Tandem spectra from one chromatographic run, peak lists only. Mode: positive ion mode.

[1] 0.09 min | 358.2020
98.9740:4%;256.9640:73%;341.0936:100%;358.2014:18%

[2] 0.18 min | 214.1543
85.0380:15%;113.0313:30%;113.9480:6%;127.0816:30%;154.9714:5%;155.0760:36%;172.0997:7%;172.1370:6%;172.9838:14%;197.1201:100%

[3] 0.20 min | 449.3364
59.0623:31%;88.1118:3%;329.0274:3%;366.1878:4%;367.2489:5%;388.9131:3%;405.0213:3%;414.2942:5%;414.3419:5%;449.3394:100%

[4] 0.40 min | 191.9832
134.0191:1%;149.9897:2%;150.9774:2%;173.9990:1%;174.0133:2%;174.1509:1%;174.9962:1%;191.9826:100%

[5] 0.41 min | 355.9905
176.0085:21%;191.9816:100%;192.0379:20%;257.9955:11%;273.9849:6%;295.9522:6%;355.9863:50%

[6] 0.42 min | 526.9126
136.9397:18%;166.9500:67%;218.9427:10%;234.9178:8%;316.9223:11%;330.9590:21%;346.9283:75%;362.9094:7%;428.9352:18%;526.9097:100%

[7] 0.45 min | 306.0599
165.9680:5%;174.0387:16%;186.0067:4%;208.0126:100%;224.0239:5%;229.9839:4%;231.9909:5%;245.9556:17%;271.1546:3%

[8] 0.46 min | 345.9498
91.0561:14%;165.9665:100%;181.9606:14%;247.9540:21%;254.2474:35%;263.9264:22%;264.0485:17%;286.0310:16%;328.1938:14%;329.0052:22%

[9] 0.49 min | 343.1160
176.0903:10%;180.0530:6%;204.0983:4%;221.1236:7%;246.1191:5%;261.1104:13%;263.1478:21%;283.0296:4%;302.1430:16%;343.1200:100%

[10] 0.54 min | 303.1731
116.0152:3%;116.0524:2%;136.9388:3%;138.9391:3%;142.1576:5%;154.1596:2%;162.0220:3%;200.1498:35%;286.1487:16%;303.1735:100%

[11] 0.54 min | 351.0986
136.9401:3%;197.0759:2%;250.1183:3%;253.1328:2%;269.0019:4%;274.9841:3%;291.0699:2%;291.1480:2%;309.9601:3%;351.1021:100%

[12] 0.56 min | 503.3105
72.0823:30%;88.1127:7%;89.1082:51%;503.3125:100%

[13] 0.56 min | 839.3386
425.1359:35%;453.1671:100%;839.3436:14%

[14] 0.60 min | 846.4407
119.0849:11%;135.0794:3%;281.1369:7%;415.2099:100%;432.2370:53%;846.4407:26%

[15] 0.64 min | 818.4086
119.0867:9%;281.1362:6%;387.1824:23%;404.2086:11%;415.2115:100%;432.2374:54%;453.1668:4%;818.4153:32%

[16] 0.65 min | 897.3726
453.1670:100%;483.1679:66%;897.3679:31%

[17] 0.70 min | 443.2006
119.0858:49%;133.0657:3%;170.1531:3%;301.1421:3%;327.2012:2%;339.3000:3%;360.9514:4%;425.2603:3%;426.3196:5%;443.2063:100%

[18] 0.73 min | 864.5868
297.1329:42%;415.2124:100%;416.2126:84%;417.2111:48%;432.2186:45%;433.2382:66%;450.1595:47%;450.2346:51%;450.2787:35%;453.1626:92%

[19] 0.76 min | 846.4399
119.0854:8%;281.1378:6%;415.2111:100%;432.2381:38%;846.4419:22%

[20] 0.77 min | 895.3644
453.1669:35%;481.1596:100%;895.3757:16%

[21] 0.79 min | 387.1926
83.0500:3%;175.0154:28%;227.0466:3%;231.0775:5%;275.0679:6%;313.1208:8%;314.1220:23%;331.1304:78%;370.1843:39%;387.1948:100%

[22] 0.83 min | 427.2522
59.0627:100%;410.3196:9%

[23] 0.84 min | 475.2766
59.0624:11%;60.0663:1%;89.1095:1%;119.0844:3%;120.0883:1%;415.2015:1%;416.2120:6%;458.2292:2%;458.2747:1%;475.2780:100%

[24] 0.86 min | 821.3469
407.1406:17%;407.1818:12%;437.1923:20%;453.1670:100%;821.3546:28%

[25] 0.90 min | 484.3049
88.1125:37%;157.1567:1%;245.2104:2%;283.1754:2%;355.0791:2%;391.3026:1%;467.3299:1%;467.3607:9%;484.3064:100%

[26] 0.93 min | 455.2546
59.0626:23%;384.3342:1%;455.2510:100%

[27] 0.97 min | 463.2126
59.0626:15%;342.0125:1%;365.1405:4%;381.1106:9%;421.1959:2%;422.1771:8%;430.0926:1%;446.1189:2%;446.2352:2%;463.2131:100%

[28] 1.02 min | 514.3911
119.0870:18%;164.0924:28%;192.1030:21%;252.1064:17%;333.1414:28%;351.1545:52%;455.2153:23%;456.2213:94%;497.3809:16%;514.3974:100%

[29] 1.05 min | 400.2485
88.1128:100%;119.0839:4%;233.1105:4%;251.0933:3%;318.1155:5%;343.1432:3%;400.2494:76%

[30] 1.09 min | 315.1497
91.0544:57%;92.0582:40%;93.0615:18%;149.0217:51%;150.0258:42%;151.0283:40%;207.0921:29%;273.0921:42%;298.2418:18%;315.1461:100%

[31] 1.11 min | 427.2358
59.0624:19%;119.0843:1%;315.1786:2%;329.1053:2%;329.1232:1%;369.3514:2%;383.1781:1%;385.1761:2%;385.1929:2%;427.2320:100%

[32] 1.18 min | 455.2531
59.0627:45%;384.3234:3%;438.3376:3%;455.2537:100%

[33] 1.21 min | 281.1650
123.0308:4%;149.0234:50%;150.0249:85%;151.0276:100%;205.0861:6%;206.0869:10%;207.0885:13%;245.2241:4%;263.2386:5%;281.1627:30%

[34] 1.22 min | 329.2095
59.0613:1%;98.9833:3%;174.9925:2%;176.9862:1%;196.1365:1%;252.9941:1%;268.2634:19%;312.2289:1%;329.2088:100%

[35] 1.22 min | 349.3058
59.0623:55%;136.0640:5%;137.0602:5%;212.8838:5%;265.1589:5%;314.2783:10%;331.9598:6%;332.2679:11%;332.2879:6%;349.3036:100%

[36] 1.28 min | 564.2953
119.0846:8%;133.0641:38%;279.1218:26%;395.1824:7%;413.1953:100%;503.1993:5%;547.2661:39%;564.2900:55%

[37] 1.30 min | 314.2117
91.0565:14%;92.0573:15%;119.0862:100%;149.0228:20%;150.0281:13%;279.1703:13%;279.1841:11%;279.2272:45%;297.1825:8%;297.2438:40%

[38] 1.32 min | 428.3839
59.0624:24%;88.1104:6%;102.1297:3%;119.0840:3%;133.0633:2%;263.1259:2%;271.1604:2%;368.0193:3%;393.3167:2%;428.3840:100%

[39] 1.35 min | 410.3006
89.0612:5%;133.0878:11%;239.1488:37%;291.1600:11%;291.1773:5%;350.1986:5%;350.2104:9%;393.2923:7%;393.3220:29%;410.3033:100%

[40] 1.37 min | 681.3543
276.0902:2%;339.2767:5%;339.2952:10%;540.3401:3%;584.5049:2%;621.0907:3%;621.1610:2%;638.3268:3%;664.4677:4%;681.3527:100%

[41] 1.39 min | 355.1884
71.0488:8%;107.0884:9%;119.0843:11%;133.0639:32%;149.0210:13%;151.0737:12%;221.1172:100%;250.0939:32%;338.1788:16%;338.2984:9%

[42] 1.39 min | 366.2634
88.1124:100%;195.1231:7%;279.0882:5%;331.2664:8%;348.2887:21%;349.2961:7%

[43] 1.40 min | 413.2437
59.0625:22%;133.0622:6%;133.0777:1%;235.1501:1%;279.1212:2%;301.1396:3%;352.9933:2%;353.1829:1%;395.2741:1%;413.2489:100%

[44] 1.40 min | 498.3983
89.0601:5%;133.0882:8%;177.1107:4%;184.0719:20%;185.0748:7%;186.0753:8%;327.2000:25%;481.3669:20%;481.3892:5%;498.3985:100%

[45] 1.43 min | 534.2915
162.9533:3%;184.0706:3%;239.1342:2%;313.2648:1%;474.0318:1%;475.2207:24%;489.2170:2%;489.2367:2%;490.1927:1%;534.2949:100%

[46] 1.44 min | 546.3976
124.9999:3%;133.0849:7%;177.1126:4%;184.0725:100%;247.2043:4%;291.2281:12%;403.2350:14%;487.2286:4%;528.3492:6%;529.3706:77%

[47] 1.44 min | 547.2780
59.0633:5%;119.0847:16%;133.0847:4%;184.0720:50%;185.0758:13%;291.2324:5%;404.2382:7%;529.3519:9%;530.3783:47%;547.2758:100%

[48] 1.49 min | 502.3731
133.0845:4%;165.0893:3%;177.1130:2%;247.2040:4%;291.2303:5%;359.2030:14%;361.2740:9%;443.2817:2%;485.3436:52%;502.3702:100%

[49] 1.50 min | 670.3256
523.1470:3%;579.2284:13%;581.2379:6%;597.2299:5%;635.2889:47%;653.2926:100%;670.3304:45%

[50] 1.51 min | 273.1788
59.0617:2%;100.0815:2%;143.0806:2%;231.1299:5%;255.2517:3%;255.2720:4%;256.1532:1%;256.2278:19%;256.2607:5%;273.1799:100%

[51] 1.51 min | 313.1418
91.0549:82%;117.0714:3%;149.0231:100%;205.0839:33%;211.1508:7%;267.1978:3%;271.9330:4%;295.2293:5%;295.2698:6%;313.1417:54%

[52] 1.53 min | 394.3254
85.0649:2%;91.0558:1%;266.2769:4%;266.3022:2%;302.2545:3%;358.3471:23%;359.2155:1%;377.2898:2%;377.3277:3%;394.3259:100%

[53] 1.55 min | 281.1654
122.0299:4%;123.0319:4%;149.0221:51%;150.0251:77%;151.0265:100%;197.1016:4%;205.0827:4%;206.0904:6%;207.0895:16%;281.1621:26%

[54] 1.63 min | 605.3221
59.0630:7%;184.0736:14%;185.0792:4%;545.3561:6%;546.3602:12%;547.3605:73%;588.4102:5%;605.3221:100%

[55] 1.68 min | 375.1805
293.1764:68%;311.1966:4%;315.1707:23%;334.2144:3%;375.1793:100%

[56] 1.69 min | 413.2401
293.1784:100%;294.1827:5%;353.2011:20%

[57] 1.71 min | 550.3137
119.0843:27%;125.0011:4%;133.0650:7%;184.0718:47%;237.1657:18%;279.1253:9%;297.1299:6%;309.1340:12%;413.2036:8%;533.2888:100%

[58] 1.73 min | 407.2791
69.0709:4%;129.1234:5%;149.0223:100%;167.0313:13%;239.1496:10%;279.1581:11%;389.2630:5%;407.2729:55%

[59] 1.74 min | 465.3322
59.0621:34%;220.1283:4%;235.1483:10%;237.1662:2%;293.1724:2%;301.1320:2%;331.1454:4%;405.1658:5%;405.1995:2%;465.3331:100%

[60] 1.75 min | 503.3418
119.0871:11%;122.0700:84%;340.2972:12%;382.2802:91%;442.2469:11%;444.2454:15%;444.2657:23%;459.2549:13%;460.2470:100%;486.3384:10%

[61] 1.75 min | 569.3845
184.0728:6%;315.1608:5%;435.1649:8%;509.2092:6%;509.2565:9%;510.2708:25%;511.3510:16%;511.3799:6%;551.4723:5%;569.3806:100%

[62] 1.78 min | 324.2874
149.0218:42%;205.0845:18%;223.1052:5%;279.0925:4%;279.1597:37%;289.1633:7%;289.2544:7%;307.1781:9%;307.2695:5%;324.2857:100%

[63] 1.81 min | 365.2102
59.0655:4%;149.0174:5%;153.0559:3%;244.9832:2%;279.1553:4%;291.1608:3%;304.9849:2%;320.2722:2%;320.2955:7%;365.2053:100%

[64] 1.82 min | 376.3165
256.9598:5%;256.9718:2%;293.1764:2%;294.1814:8%;294.1949:3%;341.2606:10%;359.1865:2%;359.2547:3%;359.3076:6%;376.3172:100%

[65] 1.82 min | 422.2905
59.0630:5%;71.0861:4%;109.1007:16%;127.1110:100%;149.0234:57%;229.1412:14%;279.1566:12%;339.1733:5%;405.2596:57%;422.2965:32%

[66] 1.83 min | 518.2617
159.0652:7%;321.1953:3%;377.3056:6%;381.2986:7%;457.2032:31%;458.2994:4%;459.2488:7%;475.2198:9%;483.3575:6%;518.2628:100%

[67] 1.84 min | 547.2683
119.0841:36%;133.0621:10%;184.0701:10%;279.1238:13%;408.3059:5%;413.1924:25%;467.4225:5%;487.2062:13%;529.3625:6%;547.2688:100%

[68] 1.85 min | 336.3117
89.0606:20%;133.0855:7%;151.0959:100%;319.2874:52%;336.3138:65%

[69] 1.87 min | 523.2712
59.0623:17%;104.1068:10%;105.1106:3%;124.9998:3%;184.0723:45%;185.0769:12%;340.3052:2%;446.2743:2%;505.3462:25%;523.2706:100%

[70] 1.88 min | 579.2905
301.1414:100%;458.2119:4%;519.2560:7%;579.2936:25%

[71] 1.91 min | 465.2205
59.0628:33%;119.0849:9%;197.0711:8%;220.1234:24%;223.1460:9%;235.1462:100%;237.1623:29%;299.1204:10%;331.1436:56%;465.2203:57%

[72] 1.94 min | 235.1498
57.0736:5%;179.1055:34%;189.0792:6%;203.0848:7%;205.0997:34%;217.1255:4%;218.1087:10%;219.1148:6%;220.1246:100%

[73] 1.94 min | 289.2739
85.0977:32%;136.1251:20%;137.0604:41%;146.9139:31%;187.1117:47%;187.9912:24%;243.2021:27%;271.1893:57%;272.1501:29%;272.2199:100%

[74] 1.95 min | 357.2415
59.0594:4%;59.0723:2%;125.0810:3%;214.0966:3%;252.1410:4%;256.1246:2%;339.2803:4%;340.2336:3%;340.3521:4%;357.2464:100%

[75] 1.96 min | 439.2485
133.0666:5%;135.0803:4%;207.0994:4%;263.1336:5%;319.1936:100%;320.2018:4%;379.2195:25%;421.3218:6%;422.3683:3%;439.2460:65%

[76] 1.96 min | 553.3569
88.1125:2%;122.0712:23%;126.0349:3%;419.1801:3%;419.1937:1%;419.2197:1%;432.2859:18%;493.0839:1%;536.3194:2%;553.3528:100%

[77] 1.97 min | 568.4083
184.0725:10%;492.3422:5%;510.3552:100%;568.4092:17%

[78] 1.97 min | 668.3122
539.2067:3%;577.2049:9%;595.2297:14%;595.2663:4%;608.3171:22%;609.3126:4%;633.2850:5%;651.2900:100%;668.3102:19%

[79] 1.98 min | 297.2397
121.0265:4%;149.0219:100%;150.0259:99%;205.0909:9%;206.0869:21%;280.1641:43%;281.0505:4%;297.2405:51%

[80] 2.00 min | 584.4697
229.2182:8%;273.2423:5%;289.2704:7%;306.3000:15%;371.2312:7%;511.3575:5%;566.4794:15%;566.5077:16%;567.4592:10%;584.4728:100%

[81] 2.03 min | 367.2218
88.1122:100%;89.0743:4%;89.1180:29%;212.1326:7%;293.1859:4%;307.1979:61%;322.3039:15%;323.1890:7%;349.3094:6%;367.2254:97%

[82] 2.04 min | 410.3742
59.0616:17%;132.1363:7%;257.0953:2%;350.2510:4%;351.2448:5%;375.2690:4%;380.3649:4%;393.2865:8%;393.3215:10%;410.3742:100%

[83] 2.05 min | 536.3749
184.0718:12%;281.0464:5%;339.2883:6%;357.3055:8%;434.1634:5%;435.1462:6%;439.1626:6%;476.1982:4%;518.3609:9%;536.3721:100%

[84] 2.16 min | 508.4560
88.1118:34%;323.0371:22%;378.0833:10%;378.1043:14%;379.0959:46%;434.1527:14%;435.1514:16%;435.1728:15%;491.2214:80%;508.4560:100%

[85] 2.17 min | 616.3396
85.0775:2%;86.0729:19%;86.1035:1%;343.1982:1%;417.2577:2%;475.3622:1%;531.2894:6%;616.3462:100%

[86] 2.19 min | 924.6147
195.1212:20%;377.3262:48%;394.3503:100%;924.6176:20%

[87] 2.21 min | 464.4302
88.1134:47%;171.1355:7%;292.2971:12%;310.3067:12%;345.2056:9%;423.3065:7%;446.3004:7%;447.1331:11%;447.2922:6%;464.4320:100%

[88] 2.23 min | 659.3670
59.0600:2%;87.0618:2%;129.1010:27%;301.1233:2%;403.2148:1%;408.2041:3%;518.3886:3%;599.3189:2%;623.4573:2%;659.3768:100%

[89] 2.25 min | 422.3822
127.1124:15%;149.0223:100%;195.1208:17%;280.2168:30%;340.2553:23%;362.1458:16%;362.2234:35%;377.3289:20%;405.2410:27%;405.2664:89%

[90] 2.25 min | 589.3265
59.0632:15%;119.0848:1%;311.2548:1%;531.2759:1%;587.4512:1%;589.3271:100%

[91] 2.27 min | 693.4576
377.1985:2%;415.2887:1%;573.3401:1%;573.4183:11%;578.5242:1%;633.4254:12%;651.4307:1%;691.2394:1%;693.4559:100%

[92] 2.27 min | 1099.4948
569.2284:100%;1099.5004:18%

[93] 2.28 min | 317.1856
198.1234:2%;243.2353:2%;258.1664:2%;259.1210:3%;282.2498:5%;299.1866:6%;299.2560:13%;299.3078:8%;299.3171:5%;317.1867:100%

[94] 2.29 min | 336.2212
295.1949:100%;336.2260:10%

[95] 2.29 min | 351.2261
89.0610:26%;90.0633:9%;133.0871:6%;134.0882:4%;151.0955:100%;152.0992:46%;250.0979:5%;310.1693:16%;334.3048:53%

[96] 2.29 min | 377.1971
295.1931:100%;313.2133:3%;317.1844:9%;336.2172:16%;377.1979:39%

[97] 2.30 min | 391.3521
59.0616:24%;149.0226:100%;167.0338:12%;279.1611:9%;391.3522:48%

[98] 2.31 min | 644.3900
165.0925:2%;339.2884:8%;393.2925:3%;393.3129:3%;487.2814:2%;503.3719:56%;546.3584:3%;562.3243:2%;603.2233:6%;644.3913:100%

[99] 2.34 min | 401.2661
97.0642:3%;109.0668:3%;185.1341:2%;271.2113:2%;312.2944:4%;360.1839:25%;365.3174:3%;383.3333:5%;384.2260:4%;401.2666:100%

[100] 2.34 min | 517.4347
59.0643:20%;122.0663:5%;184.0727:9%;239.1503:10%;345.2031:11%;345.2268:7%;397.1820:7%;457.2039:44%;461.1890:20%;517.4324:100%

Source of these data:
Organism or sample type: Homo sapiens
Strain: HuH-7_Lok
Dose: 200 µM oleate for 24 h
Treatment: BSA-oleate
Medium: delipidated serum DMEM
Material: HuH-7_Lok liver cell line cells
Genotype: PNPLA3 knockdown (shRNA)
Data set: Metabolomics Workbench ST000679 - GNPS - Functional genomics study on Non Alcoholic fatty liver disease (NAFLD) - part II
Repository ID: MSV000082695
